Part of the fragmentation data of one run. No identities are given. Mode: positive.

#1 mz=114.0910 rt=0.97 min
MZ,rel. int. [%]
79.1362,11
80.3843,12
114.0932,100

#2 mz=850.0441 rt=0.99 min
MZ,rel. int. [%]
121.0336,34
174.9893,49
329.9471,21
360.0141,27
393.9565,23
399.9133,32
440.0010,37
452.9298,16
543.9659,23
554.0222,32
581.9971,20
621.2440,31
675.9845,57
710.0164,23
711.3466,28
724.1927,23
761.7629,11
795.2409,26
807.9976,100
809.0058,35
810.0021,23
847.9999,24
850.0424,45

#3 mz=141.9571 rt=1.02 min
MZ,rel. int. [%]
83.0185,87
97.0282,100
97.0634,77
102.9655,54
105.9318,69

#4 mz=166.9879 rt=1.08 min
MZ,rel. int. [%]
84.9661,27
109.0646,46
120.9789,30
130.9662,36
133.0860,45
139.9962,35
144.9554,49
148.9736,32
151.0082,37
151.0955,100

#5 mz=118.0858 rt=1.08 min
MZ,rel. int. [%]
113.9662,8
118.0855,100

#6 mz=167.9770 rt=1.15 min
MZ,rel. int. [%]
93.0687,34
102.9675,63
151.0693,74
151.0962,100
156.9655,74
167.9790,76

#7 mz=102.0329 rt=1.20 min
MZ,rel. int. [%]
82.0973,22
91.0317,100

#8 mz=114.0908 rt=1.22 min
MZ,rel. int. [%]
111.5345,37
114.0928,100

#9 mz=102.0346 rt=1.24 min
MZ,rel. int. [%]
88.0229,100
97.0242,72
100.1348,15

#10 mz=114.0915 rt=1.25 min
MZ,rel. int. [%]
102.5101,14
114.0902,100

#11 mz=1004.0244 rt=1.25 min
MZ,rel. int. [%]
168.0614,31
265.1407,22
327.0679,25
409.1732,28
413.7905,11
416.7193,11
526.9274,11
536.1396,23
563.4291,9
620.3521,37
642.3595,16
700.8236,26
723.2510,32
736.0796,18
775.5244,26
818.2376,24
870.7032,22
915.2538,33
934.6369,27
943.6917,14
943.9944,100
944.0515,19
945.0073,62
945.0706,20
945.9875,24
946.0609,14
986.9848,24
1001.0681,13

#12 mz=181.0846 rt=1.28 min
MZ,rel. int. [%]
105.9378,66
115.9784,34
131.9851,58
141.9572,100
145.0823,16
157.9732,39
159.9671,74
162.9973,49
163.0557,40
177.9734,16
181.0818,30

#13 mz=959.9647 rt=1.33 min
MZ,rel. int. [%]
222.8410,19
453.9374,20
559.2706,31
565.0446,9
655.9952,16
682.6505,38
691.1639,28
721.1628,29
756.4775,25
770.6609,24
771.0087,27
819.0062,15
866.8953,21
880.6163,24
902.3997,23
944.7476,21
946.5785,17
952.6340,14
957.9766,25
958.0412,21
958.3489,12
959.9651,100

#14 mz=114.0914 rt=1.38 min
MZ,rel. int. [%]
82.9280,27
85.0358,5
114.0929,100

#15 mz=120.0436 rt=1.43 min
MZ,rel. int. [%]
84.9552,73
102.9857,100
112.9753,55

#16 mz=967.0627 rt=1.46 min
MZ,rel. int. [%]
188.8274,23
249.0569,27
264.9306,13
299.9090,30
300.0019,21
301.9263,23
319.9281,23
375.0677,29
430.8009,29
555.6848,16
566.9318,21
609.4586,26
610.8286,25
677.9633,22
717.1115,29
723.7117,21
789.9766,20
815.6419,20
818.8643,29
854.8800,18
919.2950,8
922.0035,100
922.9993,27
924.0386,36
924.1897,19
951.6406,13

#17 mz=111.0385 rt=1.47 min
MZ,rel. int. [%]
74.9780,54
87.0017,42
88.0204,100
91.0280,36
99.0113,64
105.0722,46
111.0354,58

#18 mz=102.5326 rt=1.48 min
MZ,rel. int. [%]
88.0216,100
97.0361,18
99.5351,34

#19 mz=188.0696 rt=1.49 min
MZ,rel. int. [%]
118.0646,36
126.1006,26
141.0946,25
141.9815,37
143.0733,22
144.0785,21
146.0601,47
153.1004,29
162.0041,18
164.9628,16
168.0409,32
171.0559,27
188.0736,100

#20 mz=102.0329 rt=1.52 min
MZ,rel. int. [%]
79.1397,12
79.2052,11
88.0208,100
88.5247,34
89.4906,34
97.0293,61
99.5306,44

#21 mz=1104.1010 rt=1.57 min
MZ,rel. int. [%]
159.8530,27
169.0811,3
181.0793,27
183.0590,12
183.0979,100
184.1040,24
185.1034,26
487.7686,3
572.2361,24
774.8999,26
801.0148,18
814.7962,26
877.9050,18
944.0114,23
960.8494,17
989.8360,28
1042.9933,12
1057.9930,28

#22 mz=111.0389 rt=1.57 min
MZ,rel. int. [%]
88.0223,31
98.5104,100
99.1467,18
99.2873,15
100.7067,19
101.4923,11

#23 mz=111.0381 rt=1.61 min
MZ,rel. int. [%]
79.0178,32
87.0031,33
88.0251,30
97.0262,36
99.0132,100

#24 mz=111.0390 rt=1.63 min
MZ,rel. int. [%]
74.9728,44
87.0050,60
97.0243,52
99.0122,100

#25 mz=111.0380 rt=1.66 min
MZ,rel. int. [%]
79.0142,82
80.9611,39
87.0043,66
91.0868,23
96.0145,67
97.0268,100
99.0240,72
100.0256,84
100.0553,24
102.0979,73
106.0136,89
111.0375,68

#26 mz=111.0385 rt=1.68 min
MZ,rel. int. [%]
87.0031,59
88.0222,100
92.0150,16
98.9310,30
98.9844,15
99.0091,82

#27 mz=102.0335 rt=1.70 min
MZ,rel. int. [%]
79.0203,49
88.0231,81
97.0272,100

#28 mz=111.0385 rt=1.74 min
MZ,rel. int. [%]
87.0032,15
88.5752,18
90.5261,33
97.0302,54
98.5127,100
99.1863,11
99.5311,38

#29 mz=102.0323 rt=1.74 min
MZ,rel. int. [%]
79.0160,100
88.0111,35

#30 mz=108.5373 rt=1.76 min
MZ,rel. int. [%]
88.5098,25
90.4826,32
90.9465,21
98.5127,100
98.5301,28

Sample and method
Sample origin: Homo sapiens
Mass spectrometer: maXis
Treatment: personal products before study
Clinical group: healthy
Material: skin swab, Foot
Method: C18 positive ESI, maXis Q-TOF
Time: week 0.5
Dataset: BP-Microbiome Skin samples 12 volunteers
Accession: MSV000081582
